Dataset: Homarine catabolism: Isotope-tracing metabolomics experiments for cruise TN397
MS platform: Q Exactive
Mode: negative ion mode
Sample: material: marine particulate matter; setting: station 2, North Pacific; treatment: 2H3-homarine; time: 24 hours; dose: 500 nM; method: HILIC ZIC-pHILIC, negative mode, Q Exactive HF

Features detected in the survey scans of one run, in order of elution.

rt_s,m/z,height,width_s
1234,172.062,2.9e5,24
1234,146.035,2.4e5,35
1234,117.020,1.9e5,11
1234,190.073,1.7e5,23
1234,158.046,1.5e5,13
1234,151.062,1.3e5,20
1234,156.056,1.1e5,26
1234,162.030,1.0e5,6
1234,174.078,9.5e4,22
1234,137.054,8.2e4,34
1234,149.035,7.9e4,26
1234,155.045,7.8e4,16
1234,203.057,7.2e4,26
1234,217.073,6.2e4,10
1234,124.014,5.2e4,14
1234,188.094,5.2e4,44
1234,239.105,4.4e4,22
1235,147.067,4.3e5,84
1235,116.024,3.3e5,23
1235,186.078,3.2e5,24
1235,189.078,2.4e5,23
1235,139.050,1.9e5,24
1235,120.019,1.9e5,97
1235,188.057,1.2e5,33
1235,165.041,7.5e4,32
1235,96.044,6.5e4,84
1235,172.051,6.5e4,45
1235,122.024,5.3e4,16
1235,164.065,5.3e4,52
1236,140.046,1.8e5,19
1236,190.062,4.7e4,27
1236,136.014,4.5e4,7
1238,182.057,6.1e4,39
1238,61.043,5.8e4,21
1238,141.066,5.0e4,19
1238,192.078,5.0e4,18
1239,111.019,2.9e5,17
1239,177.078,2.3e5,33
1239,138.030,1.7e5,22
1239,178.062,1.6e5,12
1239,165.078,1.2e5,29
1239,228.089,1.1e5,16
1239,191.093,1.0e5,27
1239,61.009,9.2e4,5
1239,183.067,9.1e4,24
1239,181.073,7.3e4,34
1239,199.062,7.1e4,26
1239,226.073,6.3e4,28
1239,146.046,5.9e4,15
1239,207.088,5.7e4,30
1239,172.070,5.4e4,7
1239,227.058,4.9e4,10
1239,223.073,4.4e4,8
1239,149.082,4.2e4,9
1240,159.067,4.7e5,82
1240,162.067,3.6e5,82
1240,89.013,3.0e5,42
1240,119.024,2.8e5,8
1240,146.072,1.9e5,21
1240,216.089,1.4e5,19
1240,115.029,1.3e5,16
1240,142.040,1.1e5,93
1240,119.060,1.1e5,22
1240,174.067,1.1e5,25
1240,185.083,1.0e5,14
1240,200.094,9.5e4,6
1240,158.072,8.1e4,15
1240,230.105,7.3e4,43
1240,204.089,7.3e4,19
1240,219.088,5.5e4,18
1240,187.081,4.7e4,5
1240,218.068,4.6e4,15
1240,139.062,4.2e4,15
1240,160.062,1.2e5,26
1240,102.055,6.3e4,36
1240,66.017,6.2e4,28
1240,163.051,4.2e4,6
1242,198.078,1.6e5,26
1242,133.059,1.4e5,58
1242,135.038,5.9e4,17
1242,125.071,5.8e4,15
1242,167.057,5.7e4,50
1242,228.070,5.5e4,18
1243,117.019,1.2e5,15
1244,151.070,4.4e4,12
1244,89.980,4.1e4,10
1245,214.080,8.6e4,14
1245,61.004,7.9e4,13
1246,102.019,4.4e4,27
1249,169.051,8.4e4,11
1249,211.074,6.1e4,18
1249,144.019,5.1e4,4
1249,122.024,4.4e4,33
1250,61.009,1.1e5,11
1250,61.027,1.1e5,29
1250,109.941,7.0e4,77
1250,136.014,4.8e4,32
1251,116.928,2.1e5,83
1251,153.030,6.9e4,6
1251,115.006,5.8e4,75
1252,61.115,2.5e5,11
1252,147.030,1.2e5,9
1252,68.024,7.3e4,60
1252,137.071,5.8e4,5
1252,69.016,5.4e4,8
1252,82.048,4.9e4,20
1253,119.035,8.2e4,19
1253,92.013,5.0e4,16
1253,205.160,5.3e4,27
1254,140.046,1.6e5,6
1255,61.004,6.4e4,10
1255,114.055,4.7e4,19
1256,214.081,8.2e4,19
1256,283.265,5.2e4,19
1257,89.980,4.7e4,7
1258,61.001,4.5e5,9
1258,241.084,4.5e4,13
1259,117.020,1.4e5,8
1259,218.068,5.2e4,46
1259,217.073,4.6e4,13
1260,227.058,4.3e4,10
1261,109.003,8.2e4,20
1263,61.037,7.4e4,18
1264,61.027,8.9e4,15
1264,88.039,5.3e4,28
1266,113.023,5.8e4,17
1266,61.222,4.2e4,7
1267,211.074,6.7e4,27
1267,174.940,4.4e4,8
1268,61.027,8.6e4,20
1268,168.077,6.0e4,29
1268,137.071,5.2e4,7
1268,164.939,5.2e4,63
1270,230.105,4.7e4,9
1271,271.901,4.5e4,9
1271,153.066,4.1e4,17
1272,137.940,1.4e5,134
1272,92.013,7.1e4,17
1272,178.073,5.8e4,13
1272,68.024,5.7e4,11
1272,226.073,5.5e4,41
1272,82.960,5.3e4,33
1272,127.014,5.1e4,34
1272,237.089,4.7e4,14
1273,228.070,5.6e4,22
1274,61.998,1.2e5,77
1274,137.054,8.7e4,6
1274,155.045,5.9e4,32
1274,139.062,5.3e4,19
1274,229.084,5.1e4,20
1274,156.041,4.9e4,13
1274,242.105,4.2e4,22
1275,76.990,4.3e5,414
1275,283.265,4.9e4,22
1275,226.873,4.9e4,14
1277,243.100,5.4e4,44
1277,182.046,4.7e4,21
1278,61.017,4.0e5,4
1278,61.002,1.1e5,10
1278,207.953,6.5e4,20
1278,89.980,5.2e4,24
1278,181.072,4.2e4,15
1279,202.073,1.9e5,125
1279,161.083,1.2e5,6
1279,61.004,8.0e4,13
1279,158.072,6.7e4,37
1279,141.066,6.2e4,20
1279,119.043,5.8e4,5
1279,182.057,5.6e4,22
1279,255.100,5.3e4,5
1279,112.985,5.3e4,10
1279,170.047,4.7e4,7
1279,220.084,4.6e4,6
1279,199.073,5.1e4,14
1281,83.032,6.1e4,39
1281,132.039,5.6e4,38
1281,213.088,4.9e4,10
1282,96.008,2.0e5,23
1282,61.005,9.2e4,16
1282,232.084,5.8e4,16
1282,143.070,4.4e4,32
1283,61.027,9.4e4,19
1285,100.039,1.5e5,229
1285,61.036,1.2e5,16
1285,214.081,9.9e4,28
1285,213.089,6.2e4,12
1285,103.029,4.3e4,11
1286,99.019,3.9e5,254
1288,168.077,5.7e4,7
1288,156.041,4.7e4,8
1289,149.962,9.3e4,5
1290,112.051,6.8e4,22
1290,61.043,5.6e4,8
1290,219.089,4.2e4,22
1291,66.017,6.7e4,33
1291,189.041,4.9e4,16
1292,61.005,6.0e4,7
1293,108.044,7.0e4,26
1293,182.057,6.1e4,18
1293,114.055,4.9e4,20
1294,175.062,4.5e5,51
1294,108.056,1.8e5,58
1294,117.020,1.5e5,15
1294,160.062,1.3e5,7
1294,108.039,1.3e5,14
1294,107.037,1.0e5,12
1294,192.077,6.9e4,15
1294,215.094,6.6e4,10
1294,229.084,6.0e4,18
1294,93.020,5.8e4,52
1295,61.009,1.9e5,21
1295,200.057,6.7e4,17
1295,146.046,6.4e4,24
1295,157.011,6.1e4,92
1295,243.100,5.2e4,12
1295,112.003,4.9e4,47
1295,226.873,4.7e4,11
1296,61.027,1.2e5,25
1296,102.988,8.1e4,47
1296,96.044,6.4e4,62
1297,164.065,5.9e4,42
1297,168.077,5.7e4,21
1297,207.088,5.3e4,21
1297,112.985,4.4e4,8
1299,167.057,6.1e4,19
1300,214.081,9.3e4,17
1300,170.046,6.1e4,18
1300,125.071,5.1e4,21
1300,61.043,4.7e4,7
1301,82.960,5.1e4,14
1302,69.016,6.9e4,9
1302,96.032,5.6e4,14
1302,102.019,5.2e4,28
1302,283.265,4.3e4,6
1303,96.976,5.7e4,41
1304,190.062,5.5e4,17
1305,92.013,6.2e4,16
1305,136.014,5.2e4,23
1305,240.089,4.7e4,21
1305,143.071,4.6e4,9
1305,185.046,6.7e4,13
1305,82.048,5.0e4,23
1305,230.105,4.5e4,11
1306,165.041,8.4e4,10
1306,68.024,6.7e4,14
1306,211.073,4.5e4,10
1306,119.048,4.4e4,11
1307,153.030,7.4e4,32
1307,217.073,6.1e4,40
1307,226.073,6.0e4,10
1307,153.066,5.8e4,38
1307,232.084,5.7e4,67
1307,135.038,5.3e4,30
1307,131.043,5.1e4,19
1307,218.104,4.7e4,9
1308,117.020,1.2e5,12
1313,85.040,8.8e4,47
1313,137.071,7.8e4,47
1313,164.057,7.2e4,13
1313,149.083,4.9e4,6
1313,92.959,4.4e4,19
1314,61.027,1.0e5,21
1314,207.953,5.9e4,21
1314,272.924,4.6e4,8
1316,61.043,5.7e4,10
1316,283.264,5.2e4,6
1316,205.159,4.5e4,10
1317,61.001,2.3e5,12
1317,143.070,5.0e4,6
1319,112.003,6.0e4,18
1319,109.003,6.0e4,46
1319,83.032,4.8e4,16
1320,256.947,4.7e4,15
1321,181.073,4.7e4,10
1321,213.088,4.6e4,7
1322,98.024,4.8e5,229
1322,219.088,5.4e4,28
1322,211.074,4.8e4,16
1324,157.011,7.0e4,55
1324,88.039,5.0e4,11
1324,132.039,4.9e4,11
1325,109.941,5.4e4,44
1326,61.017,3.2e5,5
1326,146.035,2.2e5,97
1326,214.081,8.9e4,24
1326,147.056,7.9e4,11
1326,82.960,6.3e4,22
1326,89.980,4.9e4,10
1327,93.020,5.8e4,44
1327,164.065,5.6e4,11
1327,228.070,5.4e4,17
1327,103.029,5.0e4,9
1328,210.078,8.3e4,23
1329,149.046,3.7e5,35
1329,137.035,2.9e5,49
1329,178.062,1.4e5,61
1329,117.020,1.3e5,15
1329,196.062,8.9e4,10
1329,119.035,8.6e4,26
1329,66.017,7.9e4,23
1329,136.014,5.8e4,19
1329,255.100,5.4e4,29
1329,160.070,5.0e4,12
1329,139.014,5.0e4,10
1329,243.100,4.3e4,11
1329,119.043,4.2e4,7
1330,96.027,4.5e4,12
1330,61.222,4.4e4,6
1331,135.038,6.4e4,37
1331,112.985,5.6e4,18
1332,61.115,2.8e5,24
1332,61.009,2.3e5,23
1332,180.077,7.3e4,51
1332,99.055,7.2e4,7
1332,84.044,6.6e4,47
1332,226.873,5.1e4,7
1332,170.047,4.8e4,32
1333,80.024,7.4e4,119
1333,64.018,4.6e4,8
1336,73.016,4.5e5,23
1336,68.024,7.2e4,34
1336,141.066,7.1e4,89
1336,220.084,4.6e4,12
1338,94.040,9.0e4,14
1338,190.062,7.5e4,67
1338,155.045,6.7e4,28
1339,115.039,1.8e5,321
1339,79.029,1.2e5,54
1339,214.080,7.0e4,18
1339,109.003,5.2e4,10
1340,61.005,8.4e4,6
1340,118.004,7.8e4,27
1340,207.088,6.6e4,32
1341,61.017,3.9e5,21
1341,171.067,3.6e5,16
1341,89.013,2.7e5,87
1341,173.046,2.0e5,33
1341,135.055,1.9e5,41
1341,179.057,1.4e5,6
1341,61.027,1.1e5,18
1341,147.056,9.3e4,14
1341,174.042,5.5e4,19
1341,215.094,4.3e4,6
1342,67.029,3.2e5,33
1342,78.918,1.3e5,12
1342,162.078,8.5e4,14
1342,82.048,4.6e4,9
1345,125.071,5.2e4,35
1345,136.014,5.1e4,16
1347,158.072,9.1e4,24
1347,149.054,8.7e4,52
1347,112.051,6.3e4,60
1347,218.068,5.8e4,7
1347,217.073,4.9e4,10
1347,144.020,4.8e4,12
1348,175.062,4.2e5,62
1348,117.020,1.3e5,17
1348,203.057,9.7e4,7
1348,167.057,7.8e4,37
1348,219.088,7.7e4,12
1348,211.074,7.4e4,14
1348,124.014,6.3e4,36
1348,192.077,6.2e4,32
1348,156.041,6.0e4,13
1348,225.089,5.9e4,26
1348,153.066,5.6e4,20
1348,152.082,4.3e4,9
1349,205.160,5.0e4,14
1350,100.985,1.3e5,55
1350,143.070,5.9e4,20
1350,149.082,4.3e4,7
1352,188.954,4.6e4,5
1354,129.091,1.7e5,85
1354,84.044,5.3e4,26
1355,76.003,2.3e5,20
1355,94.004,2.1e5,4
1355,135.030,1.9e5,21
1355,127.050,1.7e5,71
1355,134.071,1.7e5,11
1355,72.008,1.6e5,178
1355,176.057,1.0e5,28
1355,199.073,6.7e4,24
1355,69.016,6.7e4,26
1355,132.039,5.8e4,8
1355,206.068,5.4e4,7
1355,61.043,5.4e4,15
1355,122.043,5.3e4,8
1355,114.055,5.2e4,72
1355,96.032,4.7e4,14
1356,76.990,3.9e5,50
1356,61.036,1.1e5,16
1356,139.062,6.5e4,24
1356,68.024,5.7e4,10
1356,123.067,4.3e4,18
1357,96.976,5.4e4,44
1357,108.027,4.7e4,13
1358,61.002,3.0e5,5
1358,101.023,2.6e5,191
1358,61.009,1.3e5,9
1358,61.037,7.8e4,6
